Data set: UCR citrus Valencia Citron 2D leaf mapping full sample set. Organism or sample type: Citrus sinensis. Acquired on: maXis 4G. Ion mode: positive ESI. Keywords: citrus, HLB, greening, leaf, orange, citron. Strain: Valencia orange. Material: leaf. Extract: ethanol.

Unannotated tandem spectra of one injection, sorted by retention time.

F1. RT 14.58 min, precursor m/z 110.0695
<mz_values>82.063 89.000 96.007 97.008 110.069</mz_values>
<intensity_values>9.4 9.7 11.2 33.0 100.0</intensity_values>

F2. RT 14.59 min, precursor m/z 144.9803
<mz_values>121.964 123.962 131.960 144.980</mz_values>
<intensity_values>100.0 5.3 21.6 47.2</intensity_values>

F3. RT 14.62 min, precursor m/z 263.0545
<mz_values>121.960 139.973 144.953 144.983 145.100 146.978 162.990 165.007 179.030 181.002 181.059 183.007 190.997 192.992 203.909 204.016 205.019 206.022 207.013 241.032 261.125 263.054</mz_values>
<intensity_values>12.9 16.7 5.1 24.0 4.6 10.8 3.8 4.0 5.9 100.0 7.6 6.2 11.6 5.9 4.9 41.2 19.9 4.3 5.4 7.3 5.4 3.2</intensity_values>

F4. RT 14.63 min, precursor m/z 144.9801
<mz_values>121.964 123.962 131.959 144.980</mz_values>
<intensity_values>100.0 5.8 21.4 46.5</intensity_values>

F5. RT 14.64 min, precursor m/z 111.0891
<mz_values>78.998 79.997 87.000 88.002 89.000 92.000 97.007 98.005 100.884 106.013 107.013 109.015 111.091</mz_values>
<intensity_values>8.8 2.6 2.9 58.3 31.4 2.9 100.0 13.3 2.9 26.1 5.8 7.1 22.9</intensity_values>

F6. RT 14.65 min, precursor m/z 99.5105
<mz_values>74.927 78.997 80.000 88.002 89.001 93.999 97.007 98.006</mz_values>
<intensity_values>2.5 13.1 7.2 51.8 23.7 5.4 100.0 6.4</intensity_values>

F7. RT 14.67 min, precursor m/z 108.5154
<mz_values>87.002 88.001 89.007 97.008 97.110 98.012 98.945 100.124 106.013</mz_values>
<intensity_values>14.8 6.7 12.5 12.5 5.1 100.0 23.7 6.5 6.5</intensity_values>

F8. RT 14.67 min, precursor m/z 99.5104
<mz_values>76.931 78.998 79.993 84.990 88.002 89.000 97.008 98.005</mz_values>
<intensity_values>4.3 16.1 3.6 2.2 62.2 22.4 100.0 18.6</intensity_values>

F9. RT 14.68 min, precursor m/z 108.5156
<mz_values>77.001 77.994 85.051 86.006 87.003 88.002 88.091 89.007 89.949 93.955 95.009 96.005 97.006 98.013 98.939 98.981 99.945 100.011 106.013 106.991</mz_values>
<intensity_values>8.3 8.7 14.5 25.2 71.5 16.5 8.7 11.2 7.4 17.4 24.4 100.0 31.0 93.8 7.4 5.8 8.3 6.6 18.2 9.5</intensity_values>

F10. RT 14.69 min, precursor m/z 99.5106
<mz_values>78.999 80.006 80.991 83.994 84.992 87.002 88.003 89.001 89.087 89.937 89.998 92.944 92.999 96.004 96.856 97.008 98.004</mz_values>
<intensity_values>3.4 4.1 3.4 9.0 4.9 17.3 91.5 36.8 5.1 3.9 4.1 14.5 5.6 14.1 2.9 100.0 57.0</intensity_values>

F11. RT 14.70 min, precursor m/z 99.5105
<mz_values>78.998 79.013 87.002 88.002 88.021 89.001 90.946 93.001 96.008 96.119 97.008 97.027 98.005</mz_values>
<intensity_values>4.3 4.1 53.0 78.6 12.9 19.2 4.4 3.5 46.5 3.0 100.0 15.2 31.3</intensity_values>

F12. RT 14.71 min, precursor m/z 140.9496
<mz_values>74.953 90.943 97.969 98.947 98.975 113.959 115.938 115.985 116.965 116.983 117.933 118.939 120.956 120.979 125.959 128.946 129.929 130.959 131.982 132.972 134.996 140.950</mz_values>
<intensity_values>7.1 10.6 8.5 5.4 9.6 13.7 4.8 6.0 6.0 9.6 6.7 17.3 5.0 4.8 6.2 3.3 5.6 3.9 6.9 6.5 3.9 100.0</intensity_values>

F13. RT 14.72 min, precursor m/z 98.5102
<mz_values>77.002 77.998 86.006 86.889 87.002 87.034 88.002 88.020 89.000 90.945 95.009 96.007 97.009</mz_values>
<intensity_values>2.7 2.5 4.3 3.7 100.0 3.7 14.9 3.3 2.8 5.2 4.3 96.9 51.7</intensity_values>

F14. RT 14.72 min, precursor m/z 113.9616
<mz_values>81.989 82.993 89.999 90.914 90.945 90.999 91.963 91.996 95.034 99.007 100.004 100.941 101.004 102.007 103.008 104.007 108.010 108.955 110.012 113.961</mz_values>
<intensity_values>4.5 2.2 2.9 1.3 52.6 18.3 2.5 6.9 1.7 4.6 2.6 15.4 2.4 8.6 3.0 1.3 3.4 8.4 2.0 100.0</intensity_values>

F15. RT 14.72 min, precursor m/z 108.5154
<mz_values>75.999 77.997 86.005 87.002 88.004 90.944 95.008 96.008 96.998 97.028 98.010 99.944 105.010</mz_values>
<intensity_values>2.8 8.1 7.1 100.0 2.9 3.1 2.2 50.1 2.1 6.8 7.2 3.9 2.7</intensity_values>

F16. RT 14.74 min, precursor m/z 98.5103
<mz_values>77.998 78.997 85.024 86.006 87.002 88.002 88.998 96.007 97.008</mz_values>
<intensity_values>11.0 3.7 2.1 6.1 100.0 7.3 2.1 52.9 11.8</intensity_values>

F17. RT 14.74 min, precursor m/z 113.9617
<mz_values>81.989 86.992 90.945 90.999 91.997 93.958 99.005 100.004 100.942 102.001 103.008 104.010 108.009 108.955 113.962</mz_values>
<intensity_values>1.3 1.6 60.4 8.9 4.5 1.2 3.7 3.3 21.5 2.7 1.3 1.2 1.3 11.6 100.0</intensity_values>

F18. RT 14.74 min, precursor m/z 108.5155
<mz_values>77.997 82.995 86.006 87.002 87.080 88.002 88.021 95.012 96.007 97.011 99.010 99.946 105.012 107.004</mz_values>
<intensity_values>24.2 3.2 11.3 100.0 3.2 6.1 2.8 5.9 74.7 2.5 5.2 12.5 3.2 2.9</intensity_values>

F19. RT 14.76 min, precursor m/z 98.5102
<mz_values>77.996 83.996 86.004 87.003 88.002 89.010 90.948 96.008 96.080 97.009</mz_values>
<intensity_values>10.1 2.1 4.4 100.0 3.3 2.0 2.5 60.6 2.1 9.3</intensity_values>

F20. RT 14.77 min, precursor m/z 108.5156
<mz_values>77.996 82.922 86.005 86.877 87.002 87.072 90.946 95.008 96.007 97.010 97.026 98.012 105.010 106.032</mz_values>
<intensity_values>5.0 3.1 15.3 2.8 100.0 3.6 3.3 11.7 35.5 2.9 10.4 8.5 8.7 8.4</intensity_values>

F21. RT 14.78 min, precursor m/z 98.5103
<mz_values>77.997 79.000 82.994 83.995 86.006 87.002 88.003 88.021 88.967 96.007 97.008</mz_values>
<intensity_values>24.1 4.3 2.9 3.3 4.0 100.0 5.9 6.6 2.7 87.1 12.9</intensity_values>

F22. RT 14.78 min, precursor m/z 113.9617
<mz_values>81.994 89.949 89.998 90.946 91.000 97.991 99.006 100.941 101.005 102.005 103.948 108.956 113.961</mz_values>
<intensity_values>2.2 2.5 1.7 44.9 4.8 1.9 2.9 14.4 1.9 2.7 1.2 7.7 100.0</intensity_values>

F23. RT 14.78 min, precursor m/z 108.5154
<mz_values>77.997 79.017 82.997 85.005 85.020 86.009 87.002 88.005 88.020 90.932 96.007 97.025 106.031</mz_values>
<intensity_values>14.0 4.9 5.7 3.6 6.0 4.3 100.0 3.0 4.6 4.2 53.0 11.8 14.7</intensity_values>

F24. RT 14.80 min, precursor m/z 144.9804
<mz_values>84.957 85.037 97.986 98.974 101.962 102.966 115.971 115.999 116.950 121.963 122.018 123.958 126.969 126.986 131.961 132.958 134.997 144.981</mz_values>
<intensity_values>74.3 5.0 5.6 3.8 4.8 13.6 6.1 3.3 5.2 100.0 2.5 6.7 5.6 4.4 21.1 5.8 5.6 39.2</intensity_values>

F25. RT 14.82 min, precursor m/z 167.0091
<mz_values>84.957 85.964 102.967 110.078 115.972 120.980 121.071 123.973 124.078 125.986 128.939 133.950 139.006 141.971 142.963 143.995 144.980 149.938 150.062 154.944 159.966</mz_values>
<intensity_values>100.0 5.4 21.0 10.8 4.3 6.5 8.9 5.9 8.9 39.1 7.0 6.7 5.7 3.8 14.0 32.1 5.7 3.2 4.6 9.4 6.2</intensity_values>

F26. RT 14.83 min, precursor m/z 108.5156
<mz_values>77.995 79.016 82.992 86.005 87.001 90.904 90.945 94.877 95.010 96.007 97.028 98.010 99.948 106.033</mz_values>
<intensity_values>5.1 5.3 5.7 11.0 100.0 3.7 6.4 3.1 8.8 79.2 14.9 2.6 8.3 6.6</intensity_values>

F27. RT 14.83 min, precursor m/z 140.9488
<mz_values>84.960 90.938 97.965 97.987 98.971 100.940 106.936 108.955 112.953 113.961 114.935 115.005 116.979 117.016 118.031 118.936 127.935 128.947 131.948 136.951 140.950</mz_values>
<intensity_values>12.0 6.5 6.2 7.5 12.0 11.0 9.6 5.1 4.5 12.0 11.3 5.5 9.9 15.8 13.0 4.5 4.1 8.6 8.6 6.5 100.0</intensity_values>

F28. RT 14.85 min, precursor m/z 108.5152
<mz_values>77.999 85.005 86.005 87.002 88.020 89.010 89.960 95.008 96.007 97.008 97.026 98.014 99.012 99.945 101.950 105.013 106.030</mz_values>
<intensity_values>12.1 2.4 8.3 100.0 4.0 2.9 2.5 4.7 82.5 5.4 8.2 3.3 9.4 3.0 2.5 2.8 15.4</intensity_values>

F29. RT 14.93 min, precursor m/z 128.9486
<mz_values>88.075 88.953 96.000 97.988 106.029 107.947 111.955 117.944 118.941 126.016 128.948</mz_values>
<intensity_values>8.0 12.5 10.8 6.3 9.4 10.5 8.4 5.2 8.7 11.2 100.0</intensity_values>

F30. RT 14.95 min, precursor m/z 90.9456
<mz_values>77.996 79.014 87.003 87.027 88.003 90.945</mz_values>
<intensity_values>21.9 7.9 100.0 12.7 36.0 20.2</intensity_values>

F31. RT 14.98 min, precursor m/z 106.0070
<mz_values>77.997 87.003 87.989 88.004 88.936 88.950 88.999 89.937 90.000 90.026 90.901 90.944 96.006 98.018 99.946 100.943 101.922 102.011 102.953</mz_values>
<intensity_values>16.2 100.0 10.8 8.6 8.4 6.5 17.8 4.6 8.6 6.5 6.7 6.7 8.1 11.6 35.0 10.8 3.2 5.7 4.6</intensity_values>

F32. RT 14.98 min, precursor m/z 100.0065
<mz_values>77.996 80.929 87.003 88.004 96.011 97.999</mz_values>
<intensity_values>50.8 5.2 100.0 12.8 18.0 5.7</intensity_values>
